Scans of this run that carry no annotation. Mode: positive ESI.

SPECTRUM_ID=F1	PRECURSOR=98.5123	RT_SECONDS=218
Peak m/z | I(rel) [%]
---: | ---:
87.006 | 24.1
96.010 | 28.5
96.510 | 6.0
98.514 | 100.0

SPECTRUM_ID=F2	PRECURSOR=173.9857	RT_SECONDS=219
Peak m/z | I(rel) [%]
---: | ---:
84.959 | 39.5
90.904 | 30.9
93.071 | 28.4
107.046 | 28.4
129.993 | 16.0
131.974 | 24.7
132.005 | 24.7
133.951 | 30.9
139.107 | 42.0
149.942 | 25.9
150.014 | 87.7
150.965 | 38.3
151.979 | 33.3
155.102 | 13.6
155.972 | 32.1
162.009 | 23.5
167.952 | 43.2
167.972 | 25.9
169.948 | 19.8
169.987 | 22.2
173.986 | 100.0

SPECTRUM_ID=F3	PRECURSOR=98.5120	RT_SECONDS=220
Peak m/z | I(rel) [%]
---: | ---:
77.999 | 26.0
86.002 | 7.2
87.004 | 100.0
87.073 | 4.9
95.012 | 11.7
95.994 | 15.2
96.009 | 20.2

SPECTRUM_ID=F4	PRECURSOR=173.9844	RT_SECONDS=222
Peak m/z | I(rel) [%]
---: | ---:
98.975 | 17.9
116.067 | 29.5
128.966 | 29.5
129.991 | 21.4
131.928 | 12.5
131.950 | 20.5
132.927 | 23.2
132.951 | 17.0
133.924 | 19.6
139.111 | 37.5
142.947 | 10.7
149.942 | 57.1
150.015 | 85.7
150.967 | 49.1
157.126 | 100.0
162.098 | 20.5
167.921 | 28.6
168.976 | 14.3
173.986 | 21.4

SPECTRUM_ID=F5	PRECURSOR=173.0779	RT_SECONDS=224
Peak m/z | I(rel) [%]
---: | ---:
109.062 | 8.4
115.999 | 6.8
129.997 | 13.6
130.099 | 12.0
132.895 | 9.8
134.016 | 4.3
148.999 | 8.7
149.939 | 34.5
149.989 | 13.3
150.015 | 14.1
150.108 | 6.2
150.943 | 6.2
150.970 | 7.3
151.939 | 6.0
167.015 | 4.9
167.953 | 5.7
168.016 | 6.8
173.078 | 100.0

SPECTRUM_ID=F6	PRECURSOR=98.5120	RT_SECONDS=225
Peak m/z | I(rel) [%]
---: | ---:
77.999 | 57.3
87.004 | 83.3
88.025 | 78.1
93.050 | 50.0
96.007 | 100.0
97.008 | 11.5

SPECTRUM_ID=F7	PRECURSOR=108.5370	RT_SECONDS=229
Peak m/z | I(rel) [%]
---: | ---:
86.004 | 32.0
87.007 | 34.0
96.010 | 100.0
97.012 | 10.2
97.032 | 24.5
99.949 | 12.9
107.023 | 42.2

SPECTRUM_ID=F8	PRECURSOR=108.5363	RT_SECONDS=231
Peak m/z | I(rel) [%]
---: | ---:
86.006 | 22.7
96.010 | 100.0
99.013 | 15.3

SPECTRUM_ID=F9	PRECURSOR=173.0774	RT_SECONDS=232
Peak m/z | I(rel) [%]
---: | ---:
90.906 | 6.3
127.077 | 4.8
132.103 | 6.3
139.987 | 6.6
140.062 | 7.2
149.939 | 9.9
150.012 | 6.9
155.972 | 5.4
156.966 | 4.8
164.081 | 6.6
169.946 | 4.8
169.985 | 7.2
173.079 | 100.0

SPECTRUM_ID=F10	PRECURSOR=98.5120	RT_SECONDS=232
Peak m/z | I(rel) [%]
---: | ---:
87.004 | 62.5
88.949 | 5.3
94.924 | 4.4
95.012 | 14.2
96.009 | 100.0
97.011 | 7.4

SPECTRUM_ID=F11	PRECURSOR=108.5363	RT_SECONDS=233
Peak m/z | I(rel) [%]
---: | ---:
86.005 | 26.0
87.004 | 69.8
91.052 | 10.4
96.011 | 100.0
97.025 | 9.9
98.014 | 15.6
99.946 | 13.5

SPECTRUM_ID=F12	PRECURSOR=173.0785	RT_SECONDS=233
Peak m/z | I(rel) [%]
---: | ---:
97.007 | 10.0
131.929 | 5.8
132.956 | 7.3
140.039 | 10.0
148.971 | 8.2
149.940 | 30.9
150.012 | 14.2
150.969 | 13.0
151.936 | 7.0
153.960 | 12.4
154.098 | 5.5
154.940 | 10.0
167.954 | 7.3
173.077 | 100.0

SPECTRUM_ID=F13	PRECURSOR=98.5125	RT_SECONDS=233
Peak m/z | I(rel) [%]
---: | ---:
87.006 | 51.4
88.024 | 10.4
90.946 | 16.1
96.009 | 100.0

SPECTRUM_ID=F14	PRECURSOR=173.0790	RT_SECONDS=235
Peak m/z | I(rel) [%]
---: | ---:
113.934 | 13.1
116.016 | 9.6
120.980 | 7.0
121.007 | 10.4
130.936 | 5.8
131.914 | 8.1
131.931 | 8.1
132.958 | 5.4
141.955 | 7.3
149.939 | 5.8
150.016 | 9.6
150.970 | 18.9
151.940 | 12.4
155.970 | 16.2
173.078 | 100.0

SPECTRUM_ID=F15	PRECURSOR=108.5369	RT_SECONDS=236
Peak m/z | I(rel) [%]
---: | ---:
87.005 | 100.0
95.009 | 31.1
96.009 | 28.8

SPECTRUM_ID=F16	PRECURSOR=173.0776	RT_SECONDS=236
Peak m/z | I(rel) [%]
---: | ---:
97.103 | 6.8
111.987 | 7.8
115.078 | 9.5
130.053 | 6.8
132.003 | 15.2
146.977 | 8.8
149.943 | 22.6
150.013 | 6.4
151.936 | 5.1
155.103 | 5.7
163.041 | 6.8
167.016 | 13.5
173.077 | 100.0

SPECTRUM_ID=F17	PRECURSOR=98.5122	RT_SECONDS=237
Peak m/z | I(rel) [%]
---: | ---:
77.092 | 12.2
86.935 | 12.4
87.005 | 34.5
88.027 | 8.0
96.009 | 100.0
97.010 | 8.6

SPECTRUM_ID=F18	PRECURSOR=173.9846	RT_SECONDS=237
Peak m/z | I(rel) [%]
---: | ---:
96.936 | 29.1
97.062 | 24.1
111.984 | 30.4
131.929 | 60.8
132.961 | 72.1
133.928 | 24.1
134.923 | 16.5
139.111 | 15.2
149.052 | 46.8
149.937 | 97.4
150.013 | 100.0
150.965 | 25.3
154.947 | 25.3
155.104 | 25.3
157.122 | 46.8
159.103 | 31.6
167.951 | 21.5
169.988 | 38.0
173.986 | 25.3

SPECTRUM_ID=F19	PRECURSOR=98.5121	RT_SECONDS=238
Peak m/z | I(rel) [%]
---: | ---:
77.996 | 14.0
87.005 | 73.4
96.009 | 100.0

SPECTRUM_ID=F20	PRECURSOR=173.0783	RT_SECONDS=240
Peak m/z | I(rel) [%]
---: | ---:
77.977 | 15.1
84.959 | 7.4
126.953 | 7.4
131.932 | 29.4
132.882 | 8.1
141.996 | 9.9
149.941 | 32.7
150.011 | 33.8
150.963 | 10.3
155.967 | 8.5
156.974 | 8.5
167.011 | 13.2
167.949 | 41.6
168.953 | 8.8
169.975 | 5.9
173.076 | 100.0

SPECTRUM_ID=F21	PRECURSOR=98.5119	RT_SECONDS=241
Peak m/z | I(rel) [%]
---: | ---:
79.015 | 5.7
87.003 | 43.1
96.009 | 100.0

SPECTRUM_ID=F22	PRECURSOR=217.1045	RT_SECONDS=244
Peak m/z | I(rel) [%]
---: | ---:
83.053 | 6.8
107.142 | 16.1
134.999 | 7.2
152.900 | 7.2
158.011 | 8.9
159.062 | 10.2
172.952 | 7.6
173.984 | 7.2
174.951 | 4.7
174.993 | 22.5
194.930 | 13.6
195.020 | 10.2
217.103 | 100.0

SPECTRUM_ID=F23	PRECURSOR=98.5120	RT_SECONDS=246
Peak m/z | I(rel) [%]
---: | ---:
86.006 | 14.7
87.003 | 100.0
96.009 | 77.6
97.010 | 44.8

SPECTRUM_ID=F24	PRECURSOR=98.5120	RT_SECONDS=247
Peak m/z | I(rel) [%]
---: | ---:
87.005 | 34.6
88.006 | 30.2
90.949 | 34.0
95.011 | 10.7
96.009 | 100.0

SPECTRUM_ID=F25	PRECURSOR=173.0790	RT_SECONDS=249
Peak m/z | I(rel) [%]
---: | ---:
84.957 | 6.9
86.096 | 6.3
116.036 | 8.2
130.086 | 10.7
133.928 | 9.7
149.006 | 7.2
149.943 | 10.4
150.017 | 18.6
150.968 | 6.0
173.078 | 100.0

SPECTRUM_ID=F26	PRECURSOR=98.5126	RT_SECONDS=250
Peak m/z | I(rel) [%]
---: | ---:
87.004 | 55.5
96.009 | 100.0

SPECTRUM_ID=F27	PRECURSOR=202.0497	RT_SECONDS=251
Peak m/z | I(rel) [%]
---: | ---:
87.029 | 6.7
105.036 | 7.9
114.028 | 7.5
115.985 | 13.1
116.985 | 30.0
119.947 | 6.4
136.060 | 10.5
136.996 | 7.1
142.088 | 12.0
147.141 | 10.1
159.969 | 10.9
160.966 | 6.7
162.974 | 6.4
162.995 | 8.6
177.977 | 9.7
183.967 | 5.6
187.016 | 11.6
191.023 | 14.6
196.967 | 11.2
202.051 | 100.0

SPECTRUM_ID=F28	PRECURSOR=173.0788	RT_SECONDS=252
Peak m/z | I(rel) [%]
---: | ---:
88.016 | 9.8
97.008 | 8.0
97.994 | 10.9
98.022 | 10.9
98.977 | 6.2
126.923 | 10.1
131.930 | 8.3
132.007 | 8.0
148.038 | 15.2
149.005 | 6.9
149.943 | 15.6
150.014 | 8.3
150.967 | 8.3
151.941 | 8.0
167.950 | 22.8
171.044 | 5.8
173.078 | 100.0

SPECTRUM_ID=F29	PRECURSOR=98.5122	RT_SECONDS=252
Peak m/z | I(rel) [%]
---: | ---:
77.997 | 56.5
87.003 | 100.0
88.025 | 69.4
95.011 | 48.4
95.952 | 62.9
96.009 | 85.5

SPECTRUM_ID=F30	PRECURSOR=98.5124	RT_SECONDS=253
Peak m/z | I(rel) [%]
---: | ---:
87.005 | 100.0
90.940 | 6.6
96.011 | 70.8

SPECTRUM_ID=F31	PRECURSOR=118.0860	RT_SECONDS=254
Peak m/z | I(rel) [%]
---: | ---:
100.039 | 3.6
118.085 | 100.0

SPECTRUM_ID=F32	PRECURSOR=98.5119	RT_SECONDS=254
Peak m/z | I(rel) [%]
---: | ---:
87.004 | 64.0
88.005 | 21.1
96.009 | 100.0

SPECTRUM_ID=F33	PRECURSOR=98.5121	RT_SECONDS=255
Peak m/z | I(rel) [%]
---: | ---:
78.001 | 21.7
87.003 | 100.0
87.041 | 15.6
96.008 | 64.2
97.010 | 14.1

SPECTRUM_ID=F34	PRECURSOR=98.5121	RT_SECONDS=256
Peak m/z | I(rel) [%]
---: | ---:
87.006 | 95.3
87.077 | 26.7
88.006 | 12.0
88.023 | 18.7
96.009 | 100.0

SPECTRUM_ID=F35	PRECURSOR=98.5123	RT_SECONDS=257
Peak m/z | I(rel) [%]
---: | ---:
78.001 | 9.1
87.004 | 51.9
87.049 | 10.3
88.022 | 10.0
90.958 | 9.1
96.010 | 100.0

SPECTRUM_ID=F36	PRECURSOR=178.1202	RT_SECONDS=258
Peak m/z | I(rel) [%]
---: | ---:
99.978 | 13.3
119.050 | 35.4
120.053 | 5.9
134.997 | 6.6
137.020 | 10.0
149.107 | 5.5
178.121 | 100.0

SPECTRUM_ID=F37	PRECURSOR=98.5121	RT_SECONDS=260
Peak m/z | I(rel) [%]
---: | ---:
86.004 | 16.1
87.004 | 56.9
88.024 | 22.9
96.008 | 100.0
96.076 | 19.3
96.998 | 8.3

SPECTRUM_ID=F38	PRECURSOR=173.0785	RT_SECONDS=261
Peak m/z | I(rel) [%]
---: | ---:
84.958 | 5.4
111.041 | 5.1
126.925 | 2.9
130.992 | 4.6
147.011 | 7.8
149.938 | 17.2
150.016 | 22.8
154.942 | 5.1
155.980 | 7.0
167.014 | 5.6
168.026 | 5.4
169.949 | 3.5
173.078 | 100.0

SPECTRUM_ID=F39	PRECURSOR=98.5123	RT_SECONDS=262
Peak m/z | I(rel) [%]
---: | ---:
87.004 | 100.0
88.020 | 38.2
90.949 | 30.4
96.008 | 82.4

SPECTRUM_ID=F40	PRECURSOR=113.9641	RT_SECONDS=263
Peak m/z | I(rel) [%]
---: | ---:
90.930 | 15.8
96.084 | 14.2
112.087 | 22.5
113.965 | 100.0

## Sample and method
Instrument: maXis
Run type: pooled QC
Study: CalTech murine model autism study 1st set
